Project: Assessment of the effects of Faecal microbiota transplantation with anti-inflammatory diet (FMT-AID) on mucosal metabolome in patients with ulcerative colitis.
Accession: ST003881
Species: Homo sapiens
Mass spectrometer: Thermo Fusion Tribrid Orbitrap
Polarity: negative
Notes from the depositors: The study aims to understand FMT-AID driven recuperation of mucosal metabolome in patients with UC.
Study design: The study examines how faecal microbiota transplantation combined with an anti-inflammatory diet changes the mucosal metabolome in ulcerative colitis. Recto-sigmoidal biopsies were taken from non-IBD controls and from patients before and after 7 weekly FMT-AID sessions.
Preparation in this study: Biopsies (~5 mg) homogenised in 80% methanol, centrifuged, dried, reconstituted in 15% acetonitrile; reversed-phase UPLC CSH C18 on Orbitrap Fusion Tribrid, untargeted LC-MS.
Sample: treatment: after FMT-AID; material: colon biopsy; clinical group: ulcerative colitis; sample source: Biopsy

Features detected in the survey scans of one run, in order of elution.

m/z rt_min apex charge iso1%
135.0263 1.51 4.4e4 - -
173.4687 1.51 4.2e4 - -
135.0365 1.51 4.1e4 - -
312.9499 1.51 4.1e4 - -
318.9976 1.51 3.3e4 - -
307.8996 1.51 2.3e4 - -
234.9570 1.54 2.4e5 - -
195.8183 1.54 2.3e5 - -
92.0255 1.54 1.2e5 - -
138.9334 1.54 1.1e5 - -
217.0833 1.54 1.1e5 - -
294.0298 1.54 7.4e4 - -
217.0139 1.54 6.7e4 - -
185.0222 1.54 6.7e4 - -
295.8736 1.54 6.7e4 - -
181.0370 1.54 6.4e4 - -
197.8184 1.54 6.1e4 - -
146.8670 1.54 6.1e4 - -
195.8216 1.54 5.6e4 - -
297.8707 1.54 5.3e4 - -
256.9608 1.54 4.8e4 - -
254.1171 1.54 4.5e4 - -
159.8453 1.54 4.2e4 - -
172.0051 1.54 4.1e4 - -
163.8397 1.54 3.6e4 - -
235.9572 1.54 3.1e4 - -
197.7934 1.54 3.0e4 - -
172.8714 1.54 2.9e4 - -
110.8991 1.54 2.9e4 - -
329.8334 1.54 2.8e4 - -
303.0029 1.54 2.7e4 - -
199.8154 1.54 2.6e4 - -
262.9050 1.54 2.4e4 - -
404.6562 1.54 2.4e4 - -
304.8974 1.54 1.7e4 - -
213.8719 1.54 1.5e4 - -
286.9261 1.56 2.0e5 - -
140.0119 1.56 1.0e5 - -
250.9491 1.56 8.1e4 - -
252.9464 1.56 5.6e4 - -
192.9904 1.56 5.5e4 - -
305.9027 1.56 4.4e4 - -
140.9306 1.56 4.3e4 - -
151.0264 1.56 4.3e4 - -
168.9441 1.56 3.9e4 - -
198.6349 1.56 3.5e4 3 51
195.0012 1.56 2.9e4 - -
336.0616 1.56 2.6e4 - -
358.8375 1.56 2.1e4 - -
199.8729 1.56 2.0e4 - -
182.8618 1.56 1.9e4 - -
360.8342 1.56 1.7e4 - -
566.0532 1.56 1.5e4 - -
288.9232 1.59 1.9e5 - -
166.8368 1.59 1.1e5 - -
256.9970 1.59 9.5e4 - -
144.8698 1.59 7.6e4 - -
80.9168 1.59 7.1e4 - -
290.9202 1.59 6.7e4 - -
78.9188 1.59 5.6e4 - -
298.9638 1.59 3.7e4 - -
130.8894 1.59 2.3e4 - -
128.8923 1.59 2.2e4 - -
406.6532 1.59 1.9e4 - -
166.8352 1.62 1.7e5 - -
199.7996 1.62 1.6e5 - -
199.8004 1.62 1.5e5 - -
168.8322 1.62 8.5e4 - -
176.8845 1.62 5.7e4 - -
408.0692 1.62 4.8e4 - -
195.8232 1.62 4.0e4 - -
108.9021 1.62 3.9e4 - -
196.9851 1.62 3.3e4 - -
201.7965 1.62 3.2e4 - -
199.7945 1.62 3.1e4 - -
201.7975 1.62 3.0e4 - -
258.9943 1.62 3.0e4 - -
198.6365 1.62 2.9e4 3 62
126.9050 1.62 2.7e4 - -
254.9815 1.62 2.6e4 - -
154.8809 1.62 2.6e4 - -
196.6276 1.62 2.4e4 - -
172.8451 1.62 1.5e4 - -
243.7558 1.65 1.8e5 - -
96.9222 1.65 7.1e4 - -
161.8425 1.65 6.2e4 - -
156.9160 1.65 4.6e4 - -
138.9210 1.65 3.9e4 - -
140.9181 1.65 3.1e4 - -
260.7681 1.65 2.9e4 - -
310.1033 1.65 2.8e4 - -
222.7986 1.65 2.5e4 - -
255.7673 1.65 1.4e4 - -
199.8103 1.68 1.7e5 - -
239.7609 1.68 1.7e5 - -
195.8200 1.68 9.2e4 - -
152.8839 1.68 6.1e4 - -
245.7529 1.68 4.7e4 - -
116.9310 1.68 3.4e4 - -
262.7651 1.68 2.6e4 - -
404.0157 1.68 2.5e4 - -
158.8931 1.68 1.5e4 - -
220.8015 1.68 1.5e4 - -
195.7447 1.68 1.4e4 - -
154.8987 1.71 1.4e5 - -
156.8957 1.71 9.5e4 - -
231.9998 1.71 2.5e4 - -
180.8597 1.71 2.5e4 - -
254.8542 1.71 2.3e4 - -
463.8549 1.71 2.3e4 - -
212.8779 1.71 2.0e4 - -
209.0668 1.71 1.8e4 - -
297.0060 1.71 1.7e4 - -
229.0487 1.71 1.6e4 - -
167.8845 1.71 1.6e4 - -
295.7370 1.74 2.0e5 - -
166.0093 1.74 6.5e4 - -
268.8019 1.74 1.8e4 - -
210.8425 1.74 1.7e4 - -
257.8024 1.74 1.6e4 - -
138.0198 1.74 1.5e4 - -
417.6453 1.77 1.9e5 - -
174.8874 1.77 1.3e5 - -
154.9189 1.77 1.2e5 - -
419.6421 1.77 5.0e4 - -
188.8567 1.77 4.2e4 - -
469.7141 1.77 3.8e4 - -
407.6617 1.77 3.8e4 - -
247.9650 1.77 2.9e4 - -
301.7283 1.77 2.9e4 - -
467.7168 1.77 2.8e4 - -
447.6736 1.77 1.9e4 - -
210.0176 1.77 1.6e4 - -
175.8876 1.77 1.5e4 - -
164.0122 1.80 2.3e5 - -
443.6796 1.80 1.9e5 - -
437.6887 1.80 1.2e5 - -
418.6065 1.80 1.2e5 - -
445.6766 1.80 1.0e5 - -
416.6095 1.80 9.8e4 - -
420.6036 1.80 7.9e4 - -
247.9948 1.80 6.3e4 - -
221.8255 1.80 5.5e4 - -
128.0382 1.80 5.4e4 - -
414.6127 1.80 4.9e4 - -
170.8709 1.80 4.6e4 - -
216.9855 1.80 4.5e4 - -
434.5805 1.80 4.4e4 - -
432.5835 1.80 4.1e4 - -
223.8223 1.80 3.9e4 - -
173.0934 1.80 3.6e4 - -
243.9531 1.80 3.0e4 - -
127.8737 1.80 2.9e4 - -
436.5777 1.80 2.7e4 - -
201.8707 1.80 2.2e4 - -
259.7996 1.80 2.1e4 - -
304.7076 1.80 2.0e4 - -
223.9014 1.80 1.6e4 - -
160.0617 1.83 1.8e5 - -
203.8445 1.83 1.7e5 - -
214.9885 1.83 1.5e5 - -
226.0127 1.83 1.1e5 - -
241.7938 1.83 1.1e5 - -
216.8543 1.83 6.7e4 - -
206.8403 1.83 5.9e4 - -
189.8617 1.83 4.4e4 - -
172.8680 1.83 2.8e4 - -
181.9176 1.83 2.5e4 - -
128.8815 1.83 2.4e4 - -
245.9502 1.83 2.2e4 - -
128.8781 1.83 1.6e4 - -
161.8500 1.86 2.3e5 - -
163.8470 1.86 2.1e5 - -
177.8450 1.86 2.1e5 - -
179.8421 1.86 2.0e5 - -
127.8705 1.86 1.8e5 - -
122.8942 1.86 1.8e5 - -
119.9471 1.86 1.6e5 - -
225.0173 1.86 1.5e5 - -
159.8602 1.86 1.2e5 - -
222.8117 1.86 1.2e5 - -
277.7707 1.86 9.4e4 - -
211.8312 1.86 8.9e4 - -
279.7678 1.86 8.4e4 - -
243.7910 1.86 6.5e4 - -
165.8441 1.86 6.0e4 - -
181.8392 1.86 5.8e4 - -
267.9538 1.86 5.7e4 - -
341.8511 1.86 5.3e4 - -
128.0328 1.86 4.3e4 - -
279.0603 1.86 4.0e4 - -
128.0388 1.86 3.3e4 - -
124.8947 1.86 3.2e4 - -
231.8637 1.86 3.0e4 - -
231.8542 1.86 2.8e4 - -
281.7648 1.86 2.7e4 - -
129.0324 1.86 2.7e4 - -
126.8812 1.86 2.7e4 - -
166.9246 1.86 2.6e4 - -
257.0785 1.86 2.6e4 - -
208.8251 1.86 2.1e4 - -
129.8674 1.86 1.9e4 - -
148.9499 1.86 1.6e4 - -
284.0161 1.86 1.3e4 - -
213.8895 1.88 1.8e5 - -
227.8947 1.88 1.1e5 - -
135.9021 1.88 1.1e5 - -
229.8823 1.88 9.5e4 - -
231.8807 1.88 9.2e4 - -
164.9274 1.88 8.4e4 - -
189.8710 1.88 7.8e4 - -
184.8788 1.88 7.2e4 - -
219.8631 1.88 6.9e4 - -
262.9296 1.88 6.7e4 - -
105.0194 1.88 6.6e4 - -
181.9474 1.88 6.3e4 - -
339.8540 1.88 6.0e4 - -
228.8464 1.88 5.9e4 - -
121.9441 1.88 5.9e4 - -
124.8913 1.88 5.6e4 - -
233.8781 1.88 5.6e4 - -
199.8993 1.88 5.3e4 - -
176.8750 1.88 3.9e4 - -
213.8737 1.88 3.9e4 - -
295.0944 1.88 3.7e4 - -
251.8229 1.88 3.6e4 - -
159.8787 1.88 3.2e4 - -
137.8991 1.88 3.1e4 - -
219.9317 1.88 2.9e4 - -
264.9267 1.88 2.6e4 - -
136.8942 1.88 2.2e4 - -
136.9099 1.88 2.1e4 - -
146.9831 1.88 1.9e4 - -
161.8757 1.88 1.7e4 - -
219.8458 1.91 2.4e5 - -
252.9008 1.91 2.0e5 - -
265.8514 1.91 1.8e5 - -
221.8430 1.91 1.5e5 - -
197.9024 1.91 1.5e5 - -
222.8301 1.91 1.4e5 - -
224.8272 1.91 1.4e5 - -
210.9821 1.91 1.4e5 - -
163.8975 1.91 1.4e5 - -
215.8865 1.91 1.4e5 - -
118.9269 1.91 1.3e5 - -
187.0031 1.91 1.3e5 - -
254.8978 1.91 1.3e5 - -
213.0132 1.91 1.2e5 - -
119.9076 1.91 1.1e5 - -
263.8530 1.91 9.9e4 - -
267.8487 1.91 9.8e4 - -
272.9585 1.91 8.4e4 - -
253.8274 1.91 8.2e4 - -
256.8226 1.91 7.9e4 - -
229.8746 1.91 7.5e4 - -
299.8298 1.91 7.4e4 - -
258.8196 1.91 7.1e4 - -
301.8269 1.91 6.5e4 - -
247.9852 1.91 5.9e4 - -
286.8823 1.91 5.7e4 - -
275.8804 1.91 5.6e4 - -
189.8583 1.91 4.8e4 - -
189.0001 1.91 4.1e4 - -
232.8591 1.91 3.8e4 - -
165.8945 1.91 3.5e4 - -
242.8880 1.91 3.4e4 - -
121.9047 1.91 3.1e4 - -
234.8562 1.91 2.7e4 - -
298.9064 1.91 2.4e4 - -
256.8947 1.91 2.4e4 - -
231.8718 1.91 2.4e4 - -
256.8469 1.91 2.3e4 - -
277.8774 1.91 1.9e4 - -
249.0036 1.94 2.4e5 - -
280.0694 1.94 1.6e5 - -
302.0514 1.94 1.6e5 - -
108.0204 1.94 1.3e5 - -
246.9350 1.94 8.8e4 - -
187.8613 1.94 7.4e4 - -
348.8890 1.94 5.3e4 - -
298.9578 1.94 4.8e4 - -
269.9260 1.94 4.5e4 - -
313.9602 1.94 4.4e4 - -
350.8860 1.94 4.3e4 - -
295.9490 1.94 4.2e4 - -
351.0721 1.94 3.9e4 - -
341.9549 1.94 3.8e4 - -
210.9581 1.94 3.5e4 - -
300.9529 1.94 2.0e4 - -
268.9632 1.94 1.9e4 - -
112.0152 1.94 1.9e4 - -
236.0042 1.97 2.4e5 - -
114.9341 1.97 2.2e5 - -
196.0230 1.97 2.0e5 - -
325.0425 1.97 1.8e5 - -
367.9281 1.97 1.6e5 - -
303.0603 1.97 1.2e5 - -
403.9048 1.97 1.2e5 - -
270.9762 1.97 1.2e5 - -
238.0258 1.97 1.1e5 - -
227.9609 1.97 9.9e4 - -
369.9252 1.97 9.7e4 - -
270.9856 1.97 8.4e4 - -
370.9954 1.97 7.5e4 - -
290.9447 1.97 7.1e4 - -
296.9571 1.97 5.8e4 - -
360.1534 1.97 4.2e4 - -
248.9941 1.97 4.2e4 - -
204.0339 1.97 4.1e4 - -
280.9846 1.97 3.4e4 - -
167.0211 1.97 3.3e4 - -
287.0020 1.97 3.1e4 - -
408.0273 1.97 3.0e4 - -
267.0258 1.97 2.7e4 - -
247.0939 1.97 2.6e4 - -
240.0229 1.97 2.4e4 - -
392.9778 1.97 2.2e4 - -
146.9234 1.97 2.2e4 - -
306.0139 1.97 2.0e4 - -
163.0402 1.97 1.5e4 - -
132.9234 2.00 1.8e5 - -
151.0309 2.00 7.6e4 - -
196.0618 2.00 5.0e4 - -
506.0644 2.00 4.5e4 - -
327.9979 2.00 4.0e4 - -
354.0831 2.00 2.2e4 - -
331.0922 2.00 2.1e4 - -
162.9338 2.00 2.0e4 - -
150.0564 2.00 1.5e4 - -
322.9893 2.03 1.6e5 1 12
443.1085 2.03 1.0e5 - -
243.0540 2.03 8.7e4 - -
300.0264 2.03 6.2e4 - -
289.0573 2.03 5.2e4 - -
310.0254 2.03 4.4e4 - -
130.9442 2.03 4.0e4 - -
513.0257 2.03 3.3e4 - -
379.9541 2.03 3.0e4 - -
435.0883 2.03 2.1e4 - -
386.9955 2.03 1.8e4 - -
329.9934 2.03 1.6e4 - -
69.7597 2.03 1.3e4 - -
294.0475 2.03 1.3e4 - -
306.0480 2.06 8.4e4 - -
325.9977 2.06 4.2e4 - -
279.0306 2.06 4.1e4 - -
275.0530 2.06 4.0e4 - -
456.0851 2.06 3.8e4 - -
133.9918 2.06 3.6e4 - -
359.0047 2.06 3.3e4 - -
279.0325 2.06 3.2e4 - -
147.0664 2.06 3.2e4 - -
335.0742 2.06 2.7e4 - -
185.0070 2.06 2.7e4 - -
280.0370 2.06 2.6e4 - -
300.0163 2.06 2.3e4 - -
333.0324 2.06 2.3e4 - -
492.1251 2.06 2.2e4 - -
306.0754 2.06 2.0e4 - -
279.0280 2.06 1.6e4 - -
75.0086 2.09 1.8e5 - -
523.0546 2.09 1.1e5 1 21
307.0566 2.09 1.0e5 - -
244.0601 2.09 9.8e4 - -
331.0793 2.09 8.7e4 - -
316.0423 2.09 5.7e4 - -
446.1194 2.09 4.8e4 - -
259.0579 2.09 4.1e4 - -
384.0826 2.09 3.0e4 - -
383.9916 2.09 2.9e4 - -
545.0366 2.09 2.7e4 - -
243.0743 2.09 2.7e4 - -
375.0149 2.09 2.6e4 - -
72.2669 2.09 2.6e4 - -
495.1190 2.09 2.6e4 - -
265.0452 2.09 2.3e4 - -
76.5144 2.09 2.3e4 - -
462.0417 2.09 2.1e4 - -
514.1073 2.09 1.9e4 - -
349.0901 2.09 1.9e4 - -
289.0835 2.09 1.8e4 - -
112.0234 2.09 1.6e4 - -
76.5151 2.09 1.4e4 - -
281.0275 2.09 1.3e4 - -
319.0791 2.12 2.3e5 1 11
357.0563 2.12 1.7e5 1 14
200.0567 2.12 1.2e5 - -
110.0248 2.12 1.0e5 - -
540.0449 2.12 9.5e4 1 18
306.0490 2.12 7.6e4 - -
290.0666 2.12 7.0e4 - -
301.0220 2.12 5.9e4 - -
306.0672 2.12 5.8e4 - -
152.0352 2.12 5.2e4 - -
347.0742 2.12 5.2e4 - -
140.0354 2.12 4.6e4 - -
306.0721 2.12 4.3e4 - -
145.9236 2.12 4.1e4 - -
328.0409 2.12 3.4e4 - -
279.0471 2.12 3.1e4 - -
